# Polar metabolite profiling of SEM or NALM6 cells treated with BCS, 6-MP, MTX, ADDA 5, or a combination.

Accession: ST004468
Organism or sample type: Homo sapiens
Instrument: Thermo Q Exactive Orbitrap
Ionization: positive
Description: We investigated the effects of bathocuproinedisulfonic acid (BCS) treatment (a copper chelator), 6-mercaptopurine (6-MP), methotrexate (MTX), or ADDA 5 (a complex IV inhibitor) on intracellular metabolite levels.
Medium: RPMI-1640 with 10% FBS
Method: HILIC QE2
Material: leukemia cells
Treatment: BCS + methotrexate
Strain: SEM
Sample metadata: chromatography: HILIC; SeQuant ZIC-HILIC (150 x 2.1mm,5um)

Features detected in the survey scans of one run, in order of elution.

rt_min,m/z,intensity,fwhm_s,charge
0.07,101.071,1.1e6,6,-
0.07,103.087,8.9e5,8,-
0.07,120.044,8.4e5,5,-
0.07,151.097,3.0e5,6,-
0.07,89.071,1.8e5,9,-
0.07,129.102,1.6e5,8,-
0.09,153.077,1.0e6,5,-
0.09,156.077,8.6e5,6,-
0.09,136.039,6.9e5,6,-
0.09,113.071,5.3e5,6,-
0.09,138.066,5.2e5,5,-
0.09,154.097,3.9e5,5,-
0.09,165.077,3.8e5,8,-
0.09,114.066,3.7e5,8,-
0.09,166.098,3.7e5,6,-
0.09,95.060,3.3e5,8,-
0.09,126.066,2.8e5,6,-
0.09,111.079,2.0e5,9,-
0.09,84.044,1.9e5,6,-
0.09,154.050,1.8e5,6,-
0.09,74.060,1.5e5,11,-
0.09,138.055,1.4e5,6,-
0.09,354.987,1.1e5,15,-
0.38,128.954,3.5e5,95,-
0.58,144.175,2.0e5,37,-
0.74,98.071,1.5e5,5,-
0.79,149.023,1.3e6,6,-
0.82,237.196,3.1e5,79,-
1.15,149.023,1.3e6,20,-
1.44,85.076,1.8e5,8,-
1.44,98.071,1.3e5,6,-
1.46,182.190,1.7e5,51,-
1.72,577.518,1.1e6,9,1
1.72,385.273,5.6e5,19,-
1.72,909.545,4.6e5,9,1
1.72,884.542,3.9e5,9,-
1.72,213.098,2.0e5,11,-
1.72,387.289,2.0e5,6,-
1.72,361.273,1.8e5,6,-
1.72,863.562,1.8e5,10,-
1.75,625.518,1.0e6,9,1
1.75,814.559,9.7e5,12,1
1.75,605.550,8.1e5,9,1
1.75,776.552,6.1e5,10,1
1.75,885.546,5.9e5,9,1
1.75,100.509,4.9e5,9,-
1.75,339.289,4.4e5,16,-
1.75,876.558,4.2e5,13,1
1.75,816.573,4.2e5,7,1
1.75,87.839,3.9e5,9,-
1.75,89.952,2.7e5,13,-
1.75,932.620,2.6e5,10,-
1.75,860.541,2.5e5,7,-
1.75,100.621,2.4e5,6,-
1.75,864.571,2.2e5,9,-
1.75,810.525,2.2e5,7,-
1.75,862.556,1.9e5,7,-
1.75,866.585,1.8e5,10,-
1.75,859.531,1.6e5,6,-
1.75,100.507,1.3e5,6,-
1.77,762.527,1.3e6,9,1
1.77,680.478,7.1e5,10,-
1.77,869.371,6.6e5,10,1
1.77,90.177,5.6e5,6,-
1.77,882.600,5.6e5,17,1
1.77,603.534,4.8e5,10,1
1.77,660.555,3.8e5,12,-
1.77,599.503,3.7e5,9,-
1.77,701.576,3.5e5,6,-
1.77,662.571,3.3e5,12,-
1.77,638.571,3.2e5,16,-
1.77,634.539,3.1e5,12,-
1.77,313.273,2.6e5,12,-
1.77,575.503,2.1e5,7,-
1.77,610.539,1.9e5,6,-
1.77,87.950,1.7e5,6,-
1.79,676.301,1.2e6,10,1
1.79,658.291,1.2e6,9,1
1.79,663.453,1.2e6,15,1
1.79,654.331,1.1e6,10,1
1.79,538.520,1.1e6,12,1
1.79,520.509,8.6e5,12,1
1.79,880.586,7.7e5,13,1
1.79,691.312,5.8e5,9,-
1.79,87.063,4.9e5,6,-
1.79,672.271,4.8e5,10,-
1.79,749.528,4.8e5,12,-
1.79,87.734,4.3e5,6,-
1.79,637.304,4.1e5,9,-
1.79,878.568,4.0e5,16,1
1.79,646.256,4.0e5,13,-
1.79,884.613,3.9e5,16,-
1.79,776.608,3.4e5,20,-
1.79,688.265,3.0e5,9,-
1.79,536.505,2.7e5,7,-
1.79,636.555,2.7e5,6,-
1.79,739.545,2.4e5,12,-
1.79,738.506,2.3e5,12,-
1.79,90.290,2.3e5,10,-
1.79,826.628,2.2e5,6,-
1.82,820.620,1.3e6,16,1
1.82,780.588,1.3e6,23,-
1.82,822.635,1.1e6,16,1
1.82,818.605,1.0e6,13,1
1.82,824.650,6.3e5,16,1
1.82,692.295,4.9e5,12,-
1.82,864.642,4.7e5,25,1
1.82,85.394,4.7e5,25,-
1.82,369.351,3.9e5,16,-
1.82,87.398,3.8e5,54,-
1.82,702.541,3.7e5,9,-
1.82,92.509,3.5e5,16,-
1.82,371.101,3.5e5,12,-
1.82,167.034,3.2e5,10,-
1.82,888.644,3.0e5,12,-
1.82,758.220,2.9e5,15,-
1.82,759.220,2.6e5,12,-
1.82,83.617,2.5e5,12,-
1.82,86.950,2.4e5,20,-
1.82,866.658,2.3e5,9,-
1.82,212.165,2.2e5,103,-
1.82,80.502,1.9e5,10,-
1.84,86.951,1.3e6,19,-
1.84,87.511,1.1e6,19,-
1.84,700.571,1.1e6,19,-
1.84,800.614,1.1e6,22,1
1.84,87.623,1.1e6,22,-
1.84,190.050,8.9e5,17,-
1.84,90.177,8.4e5,14,-
1.84,89.953,8.2e5,14,-
1.84,778.573,7.5e5,25,1
1.84,822.598,7.3e5,16,1
1.84,87.063,6.9e5,9,-
1.84,742.537,6.4e5,23,1
1.84,742.573,6.1e5,17,1
1.84,716.522,5.8e5,20,1
1.84,87.175,5.4e5,17,-
1.84,352.320,5.2e5,16,-
1.84,87.735,5.0e5,13,-
1.84,88.289,4.7e5,16,-
1.84,824.614,4.4e5,23,1
1.84,85.398,4.3e5,20,-
1.84,820.582,4.2e5,17,-
1.84,778.536,4.1e5,19,1
1.84,89.618,3.9e5,16,-
1.84,681.482,3.9e5,9,-
1.84,88.513,3.8e5,20,-
1.84,84.731,3.8e5,19,-
1.84,78.503,3.8e5,7,-
1.84,92.732,3.7e5,16,-
1.84,79.841,3.2e5,19,-
1.84,89.840,3.0e5,25,-
1.84,846.598,2.9e5,9,-
1.84,92.956,2.7e5,17,-
1.84,728.557,2.7e5,19,-
1.84,828.552,2.6e5,13,-
1.84,886.628,2.3e5,9,-
1.84,85.170,2.3e5,10,-
1.84,89.729,2.2e5,7,-
1.84,86.727,2.2e5,6,-
1.84,83.067,1.8e5,7,-
1.84,85.842,1.7e5,6,-
1.84,648.628,1.5e5,10,-
1.87,692.557,1.4e6,19,1
1.87,84.285,1.3e6,20,-
1.87,720.552,1.3e6,22,1
1.87,420.331,1.1e6,138,-
1.87,804.552,9.9e5,19,1
1.87,740.521,8.9e5,28,1
1.87,81.505,7.8e5,20,-
1.87,78.174,7.8e5,7,-
1.87,125.000,7.6e5,22,-
1.87,279.159,7.3e5,23,-
1.87,312.326,6.6e5,16,-
1.87,690.541,6.4e5,20,1
1.87,449.149,6.0e5,12,-
1.87,84.396,5.7e5,20,-
1.87,748.523,5.6e5,12,-
1.87,81.618,4.3e5,20,-
1.87,82.955,4.1e5,20,-
1.87,738.542,3.7e5,33,-
1.87,764.557,3.1e5,26,-
1.87,740.557,2.9e5,20,-
1.87,85.505,2.4e5,13,-
1.87,81.729,1.9e5,7,-
1.87,92.844,1.7e5,7,-
1.87,92.620,1.7e5,10,-
1.87,82.727,1.6e5,12,-
1.89,407.000,1.3e6,12,-
1.89,754.535,1.3e6,20,1
1.89,446.992,1.2e6,9,-
1.89,342.191,1.1e6,10,-
1.89,680.521,7.5e5,17,-
1.89,384.772,7.1e5,16,-
1.89,728.521,6.6e5,20,-
1.89,678.505,5.0e5,19,-
1.89,336.326,4.4e5,26,-
1.89,421.317,3.9e5,13,-
1.89,354.336,3.4e5,13,-
1.89,462.966,3.3e5,6,-
1.89,82.951,3.2e5,23,-
1.89,305.268,3.2e5,12,-
1.89,664.527,2.9e5,12,-
1.89,281.174,2.7e5,13,-
1.89,313.143,2.5e5,12,-
1.89,81.617,2.1e5,12,-
1.89,121.028,2.0e5,17,-
1.91,813.682,1.2e6,69,1
1.91,650.438,9.3e5,16,1
1.91,425.010,7.5e5,10,-
1.91,466.175,7.5e5,13,-
1.91,378.968,7.1e5,13,-
1.91,438.972,6.4e5,13,-
1.91,84.507,6.2e5,63,-
1.91,781.591,6.0e5,16,-
1.91,392.254,5.4e5,12,-
1.91,343.154,4.6e5,14,-
1.91,870.993,4.4e5,10,-
1.91,689.557,4.1e5,26,-
1.91,777.583,3.9e5,22,-
1.91,449.349,3.7e5,12,-
1.91,692.521,3.6e5,16,-
1.91,78.286,3.4e5,33,-
1.91,78.503,3.4e5,14,-
1.91,666.434,3.1e5,12,-
1.91,256.850,2.4e5,12,-
1.91,84.283,2.2e5,23,-
1.94,221.117,1.3e6,10,-
1.94,237.112,1.1e6,10,-
1.94,293.174,7.8e5,12,-
1.94,299.161,6.7e5,12,-
1.94,331.002,6.2e5,10,-
1.94,251.000,5.6e5,10,-
1.94,678.470,5.6e5,19,1
1.94,502.041,4.6e5,14,-
1.94,277.179,3.9e5,10,-
1.94,573.337,3.7e5,13,-
1.94,485.358,3.5e5,6,-
1.94,558.319,3.4e5,14,-
1.94,252.997,3.3e5,13,-
1.94,81.393,3.3e5,31,-
1.94,291.253,2.9e5,9,-
1.94,294.206,2.8e5,14,-
1.94,456.983,2.6e5,7,-
1.94,280.263,2.3e5,10,-
1.96,332.149,1.4e6,10,1
1.96,209.117,1.3e6,13,-
1.96,675.542,1.0e6,23,1
1.96,387.193,7.2e5,12,-
1.96,295.190,7.1e5,13,-
1.96,277.200,5.8e5,13,-
1.96,676.453,5.8e5,16,-
1.96,401.341,4.5e5,13,-
1.96,338.341,4.0e5,130,-
1.96,681.525,4.0e5,12,-
1.96,249.185,3.6e5,14,-
1.96,267.195,3.5e5,16,-
1.96,608.391,3.5e5,16,-
1.96,241.180,3.4e5,14,-
1.96,306.125,3.4e5,12,-
1.96,294.227,3.1e5,10,-
1.96,343.187,2.6e5,10,-
1.96,253.180,2.5e5,10,-
1.96,135.117,2.5e5,28,-
1.96,161.096,2.4e5,41,-
1.96,277.237,2.2e5,6,-
1.96,972.732,2.1e5,14,-
1.96,295.226,2.1e5,10,-
1.96,692.448,2.1e5,14,-
1.96,679.509,2.0e5,12,-
1.96,251.164,1.8e5,12,-
1.99,243.183,9.5e5,16,2
1.99,193.122,8.3e5,14,-
1.99,255.123,8.3e5,13,-
1.99,453.368,6.1e5,17,1
1.99,549.978,5.2e5,13,-
1.99,98.984,5.1e5,14,-
1.99,251.200,5.0e5,10,-
1.99,293.195,4.5e5,12,-
1.99,105.033,3.7e5,22,-
1.99,622.407,3.6e5,13,-
1.99,237.185,3.3e5,14,-
1.99,297.242,2.9e5,10,-
1.99,279.232,2.5e5,9,-
1.99,255.195,2.2e5,10,-
1.99,554.288,2.0e5,10,-
1.99,237.148,2.0e5,13,-
1.99,235.169,2.0e5,13,-
2.01,572.334,1.2e6,14,-
2.01,502.293,7.4e5,17,1
2.01,269.138,7.1e5,12,-
2.01,550.351,6.0e5,13,-
2.01,209.060,5.5e5,13,-
2.01,195.138,5.0e5,19,-
2.01,501.115,4.5e5,17,-
2.01,269.211,4.4e5,16,-
2.01,288.253,4.4e5,14,-
2.01,181.122,3.9e5,16,-
2.01,223.169,3.7e5,14,-
2.01,253.216,3.4e5,12,-
2.01,424.026,3.0e5,9,-
2.01,524.335,2.9e5,10,-
2.01,278.094,2.8e5,10,-
2.01,225.196,2.6e5,22,-
2.01,256.263,2.5e5,25,-
2.04,309.227,9.5e5,12,-
2.04,254.211,6.8e5,12,-
2.04,192.138,6.1e5,13,-
2.04,364.150,5.3e5,10,-
2.04,255.159,5.2e5,13,-
2.04,167.107,4.9e5,13,-
2.04,211.169,4.2e5,22,-
2.04,101.060,3.8e5,19,-
2.04,546.356,3.6e5,23,-
2.04,133.101,3.2e5,33,-
2.04,115.075,2.9e5,29,-
2.04,147.080,2.0e5,13,-
2.06,544.340,1.3e6,16,1
2.06,118.065,1.2e6,26,-
2.06,217.107,1.1e6,12,-
2.06,370.046,9.7e5,12,-
2.06,209.154,7.8e5,23,-
2.06,123.080,5.9e5,29,-
2.06,358.367,4.7e5,32,-
2.06,193.159,4.3e5,26,-
2.06,272.222,4.2e5,10,-
2.06,482.324,3.8e5,19,-
2.06,225.148,3.6e5,16,-
2.06,153.091,3.6e5,23,-
2.06,510.356,3.1e5,13,-
2.06,508.376,2.8e5,13,-
2.06,137.096,2.6e5,22,-
2.06,205.159,2.6e5,13,-
2.06,464.283,2.6e5,7,-
2.06,123.117,2.5e5,22,-
2.06,179.107,2.2e5,15,-
2.06,310.111,1.7e5,13,-
2.08,357.087,1.2e6,12,-
2.08,378.987,8.6e5,13,-
2.08,332.069,7.9e5,13,-
2.08,307.111,4.8e5,10,-
2.08,214.180,4.7e5,19,-
2.08,242.175,4.4e5,15,-
2.08,568.340,4.1e5,15,-
2.08,487.099,3.5e5,16,-
2.08,175.148,3.3e5,25,-
2.08,173.081,3.1e5,16,-
2.08,258.206,2.6e5,10,-
2.08,241.143,2.4e5,7,-
2.08,139.112,2.1e5,16,-
2.11,114.037,1.1e6,10,-
2.11,318.054,1.0e6,12,-
2.11,163.133,6.5e5,10,-
2.11,91.054,5.0e5,12,-
2.11,356.014,4.9e5,12,-
2.11,494.324,4.8e5,15,-
2.11,240.196,4.4e5,12,-
2.11,295.211,4.2e5,12,-
2.11,380.164,4.0e5,15,-
2.11,352.132,3.9e5,10,-
2.11,211.096,3.7e5,10,-
2.11,393.158,3.6e5,9,-
2.11,189.069,3.5e5,9,-
2.11,220.133,3.5e5,12,-
2.11,207.138,2.8e5,15,-
2.11,482.360,2.4e5,13,-
2.11,179.143,2.1e5,12,-
2.13,336.155,7.6e5,13,-
2.13,209.092,5.8e5,13,-
2.13,250.063,5.5e5,12,-
2.13,473.083,5.0e5,13,-
2.13,520.337,3.0e5,15,-
2.13,450.096,2.5e5,10,-
2.13,164.107,1.8e5,9,-
2.16,216.196,7.7e5,13,-
2.16,237.169,6.5e5,13,-
2.16,476.306,4.0e5,12,-
2.16,124.112,3.8e5,13,-
2.16,191.143,3.1e5,15,-
2.16,211.133,2.3e5,20,-
2.18,208.170,1.2e6,13,1
2.18,309.126,1.1e6,10,1
2.18,163.148,1.0e6,12,-
2.18,378.075,8.9e5,23,-
2.18,181.159,8.5e5,12,-
2.18,432.280,5.2e5,15,-
2.18,266.172,4.8e5,9,-
2.18,227.164,4.1e5,20,-
2.18,732.582,3.5e5,20,-
2.18,173.133,3.4e5,16,-
2.18,138.128,3.3e5,10,-
2.18,302.243,3.2e5,7,-
2.18,139.075,2.3e5,17,-
2.18,429.086,2.1e5,13,-
2.18,313.129,1.9e5,15,-
2.18,810.677,1.7e5,9,-
2.20,178.123,1.1e6,120,-
2.20,320.070,5.5e5,12,-
2.20,331.140,5.3e5,28,-
2.20,245.103,3.8e5,13,-
